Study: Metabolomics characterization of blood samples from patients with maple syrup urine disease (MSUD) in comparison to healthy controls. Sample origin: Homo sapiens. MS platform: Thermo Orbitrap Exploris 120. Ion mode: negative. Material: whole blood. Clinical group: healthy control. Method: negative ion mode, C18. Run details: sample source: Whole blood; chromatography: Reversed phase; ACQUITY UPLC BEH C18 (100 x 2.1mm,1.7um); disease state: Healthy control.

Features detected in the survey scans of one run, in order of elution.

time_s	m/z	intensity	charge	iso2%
32	466.9988	8.0e5	-	-
32	543.9446	7.6e5	-	-
32	420.9726	7.3e5	-	-
32	168.0181	6.3e5	-	-
32	185.0431	4.1e5	-	-
32	212.0209	3.9e5	-	-
32	742.0684	3.8e5	-	-
32	249.0241	3.3e5	-	-
32	458.9285	3.0e5	-	-
32	349.0043	2.8e5	-	-
32	190.0179	2.3e5	-	-
32	549.9521	2.3e5	-	-
32	621.9297	1.4e5	-	-
32	78.9586	1.3e5	-	-
32	341.1090	7.4e5	-	-
32	188.0208	7.2e5	-	-
32	280.4505	7.1e5	-	-
32	381.9883	5.4e5	-	-
32	228.0392	4.9e5	-	-
32	129.0194	4.3e5	-	-
32	401.1301	4.2e5	-	-
32	203.9947	4.1e5	-	-
32	286.4781	3.7e5	-	-
32	198.0496	3.4e5	-	-
32	448.0174	3.4e5	-	-
32	387.1144	2.7e5	-	-
32	221.0667	2.7e5	-	-
32	388.0141	2.6e5	-	-
32	185.0222	2.5e5	-	-
32	281.4481	2.4e5	-	-
32	191.0197	2.2e5	-	-
32	133.0142	2.0e5	-	-
32	104.0434	1.9e5	-	-
32	117.9287	1.2e5	-	-
32	163.0612	7.2e5	-	-
32	289.0697	7.1e5	-	-
32	417.9651	7.0e5	-	-
32	410.0616	6.9e5	-	-
32	196.0591	6.6e5	-	-
32	403.9883	6.1e5	-	-
32	299.0024	5.9e5	-	-
32	503.1621	5.9e5	-	-
32	209.0667	5.8e5	-	-
32	264.4740	5.6e5	-	-
32	625.9351	5.4e5	-	-
32	293.4860	5.3e5	-	-
32	541.1352	5.0e5	-	-
32	277.0510	4.8e5	-	-
32	545.9813	4.7e5	-	-
32	609.9612	4.6e5	-	-
32	483.9808	4.2e5	-	-
32	380.0091	4.0e5	-	-
32	269.0130	3.6e5	-	-
32	419.9624	3.4e5	-	-
32	499.9551	3.2e5	-	-
32	212.0330	2.9e5	-	-
32	459.9499	2.9e5	-	-
32	259.0225	2.7e5	-	-
32	475.9238	2.6e5	-	-
32	172.0147	2.5e5	-	-
32	463.9913	2.4e5	-	-
32	423.9729	2.3e5	-	-
32	439.9467	2.1e5	-	-
32	477.9206	2.0e5	-	-
32	228.9935	1.9e5	-	-
32	172.9942	1.8e5	-	-
32	134.0473	1.7e5	-	-
32	461.9470	1.5e5	-	-
32	168.0779	1.4e5	-	-
33	281.0547	6.8e5	-	-
33	217.0031	4.1e5	-	-
33	365.0317	2.5e5	-	-
33	381.0055	2.5e5	-	-
33	258.9839	2.2e5	-	-
33	208.9858	1.9e5	-	-
33	197.0222	1.9e5	-	-
33	162.9654	1.5e5	-	-
33	245.0779	1.4e5	-	-
33	99.0087	9.9e4	-	-
33	184.0979	2.5e5	-	-
33	267.1087	1.7e5	-	-
33	280.1402	2.8e5	-	-
33	337.0544	1.5e5	-	-
33	291.0075	7.6e5	-	-
33	279.0390	6.8e5	-	-
33	333.0941	5.9e5	-	-
33	312.0760	4.5e5	-	-
33	312.9266	4.3e5	-	-
33	174.0303	4.2e5	-	-
33	214.0487	4.1e5	-	-
33	132.0125	3.8e5	-	-
33	228.0854	3.8e5	-	-
33	360.1301	3.3e5	-	-
33	184.0592	3.1e5	-	-
33	262.0697	2.6e5	-	-
33	217.0121	2.1e5	-	-
33	190.0043	2.1e5	-	-
33	268.1038	1.8e5	-	-
33	322.9952	1.7e5	-	-
33	238.0253	1.7e5	-	-
33	352.0160	1.6e5	-	-
33	314.0915	1.4e5	-	-
33	322.7963	1.4e5	-	-
33	176.0096	1.3e5	-	-
33	186.0384	1.2e5	-	-
33	462.9172	1.1e5	-	-
33	311.1461	1.1e5	-	-
33	459.8897	1.0e5	-	-
33	230.0468	1.0e5	-	-
33	184.9857	1.0e5	-	-
33	316.0538	9.6e4	-	-
33	118.0159	8.9e4	-	-
33	67.2721	7.9e4	-	-
34	338.9888	3.8e5	-	-
34	408.9673	3.7e5	-	-
34	281.0361	2.4e5	-	-
34	168.9907	2.0e5	-	-
34	337.0325	2.0e5	-	-
34	176.0274	1.9e5	-	-
34	308.9160	1.9e5	-	-
34	420.9325	1.7e5	-	-
34	192.9899	1.6e5	-	-
34	452.8882	1.6e5	-	-
34	308.8195	1.5e5	-	-
34	247.0448	1.4e5	-	-
34	213.0493	1.4e5	-	-
34	253.9992	1.4e5	-	-
34	278.0437	1.3e5	-	-
34	440.9188	1.3e5	-	-
34	184.9599	1.2e5	-	-
34	200.0330	1.2e5	-	-
34	428.8435	1.2e5	-	-
34	427.9416	1.2e5	-	-
34	340.8637	1.1e5	-	-
34	356.9925	1.1e5	-	-
34	340.8955	1.0e5	-	-
34	328.1073	4.3e5	-	-
34	104.0353	4.1e5	-	-
34	410.9035	2.8e5	-	-
34	241.0121	2.6e5	-	-
34	424.9447	2.5e5	-	-
34	173.0092	2.3e5	-	-
34	492.9068	2.0e5	-	-
34	266.9630	1.9e5	-	-
34	131.9443	1.8e5	-	-
34	382.8486	1.8e5	-	-
34	316.7230	1.7e5	-	-
34	364.9399	1.6e5	-	-
34	442.9170	1.6e5	-	-
34	325.1618	1.5e5	-	-
34	464.9636	1.4e5	-	-
34	315.0570	1.4e5	-	-
34	266.8348	1.4e5	-	-
34	168.8577	1.4e5	-	-
34	151.0262	1.4e5	-	-
34	230.0647	1.4e5	-	-
34	362.8146	1.3e5	-	-
34	294.1195	1.2e5	-	-
34	515.0153	1.2e5	-	-
34	127.0513	1.1e5	-	-
34	314.7258	1.1e5	-	-
34	486.9616	1.1e5	-	-
34	284.9342	1.1e5	-	-
34	422.8668	1.0e5	-	-
34	274.8873	9.5e4	-	-
34	558.9359	9.5e4	-	-
34	228.8134	9.4e4	-	-
34	274.8665	9.1e4	-	-
34	134.9434	7.0e5	-	-
34	118.0510	6.3e5	-	-
34	96.9221	6.0e5	-	-
34	148.9801	3.1e5	-	-
34	272.9082	2.8e5	-	-
34	284.7750	2.3e5	-	-
34	329.1091	2.2e5	-	-
34	284.0987	2.1e5	-	-
34	302.7461	2.0e5	-	-
34	152.8838	1.8e5	-	-
34	286.7720	1.6e5	-	-
34	282.7779	1.6e5	-	-
34	344.8924	1.5e5	-	-
34	329.0399	1.2e5	-	-
34	334.1258	1.2e5	-	-
34	243.0389	1.2e5	-	-
34	191.0561	1.2e5	-	-
34	376.8403	1.2e5	-	-
34	239.9974	1.1e5	-	-
34	530.9912	1.1e5	-	-
34	326.7906	1.0e5	-	-
34	206.0104	9.2e4	-	-
34	418.9742	7.3e5	-	-
34	113.0244	6.9e5	-	-
34	306.9815	6.9e5	-	-
34	296.9526	6.7e5	-	-
34	385.9568	6.3e5	-	-
34	280.9787	5.2e5	-	-
34	291.0835	5.2e5	-	-
34	298.1144	4.5e5	-	-
34	148.0438	3.8e5	-	-
34	448.9896	3.5e5	-	-
